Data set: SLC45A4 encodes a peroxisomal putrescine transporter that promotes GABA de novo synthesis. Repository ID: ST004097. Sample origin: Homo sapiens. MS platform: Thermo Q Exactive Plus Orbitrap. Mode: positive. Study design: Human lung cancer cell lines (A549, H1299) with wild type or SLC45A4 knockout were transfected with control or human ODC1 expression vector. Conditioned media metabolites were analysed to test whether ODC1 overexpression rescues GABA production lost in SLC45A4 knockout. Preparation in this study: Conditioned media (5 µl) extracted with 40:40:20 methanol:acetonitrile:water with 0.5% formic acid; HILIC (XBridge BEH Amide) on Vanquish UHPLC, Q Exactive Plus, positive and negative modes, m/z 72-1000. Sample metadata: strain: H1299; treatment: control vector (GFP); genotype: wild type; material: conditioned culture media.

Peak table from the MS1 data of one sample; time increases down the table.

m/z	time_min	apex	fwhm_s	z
224.980	1.48	5.8e4	13	-
127.123	1.49	9.4e4	25	-
144.102	1.49	8.8e4	25	-
608.386	1.49	1.2e5	9	-
305.157	1.49	7.6e4	17	-
516.302	1.49	6.6e4	16	-
490.287	1.49	5.3e4	10	-
560.328	1.50	7.9e4	16	-
139.062	1.50	6.9e4	30	-
257.179	1.50	6.8e4	18	-
178.994	1.50	6.6e4	17	-
503.294	1.50	5.1e4	4	-
133.983	1.50	1.8e5	24	-
74.061	1.50	8.8e4	35	-
143.118	1.51	6.4e4	22	-
301.205	1.51	8.4e4	23	-
569.333	1.51	5.8e4	10	-
134.118	1.51	5.7e4	21	-
224.128	1.52	7.9e4	19	-
169.127	1.52	5.6e4	22	-
253.045	1.53	4.7e4	7	-
248.170	1.53	1.0e5	23	-
604.354	1.53	8.6e4	12	-
773.587	1.53	6.6e4	15	1
477.310	1.53	5.0e4	5	-
547.320	1.56	4.9e4	7	-
113.071	1.56	7.0e4	36	-
115.062	1.56	5.4e4	42	-
203.934	1.58	5.6e4	15	-
402.212	1.58	4.9e4	22	-
75.101	1.59	5.6e4	29	-
342.239	1.59	4.9e4	26	-
119.086	1.62	4.8e4	27	-
478.861	1.63	1.5e5	2	-
685.849	1.63	7.1e4	6	-
116.107	1.63	6.6e4	31	-
610.931	1.63	5.4e4	4	-
533.888	1.63	5.3e4	2	-
289.126	1.63	4.9e4	2	-
576.911	1.63	3.8e5	2	1
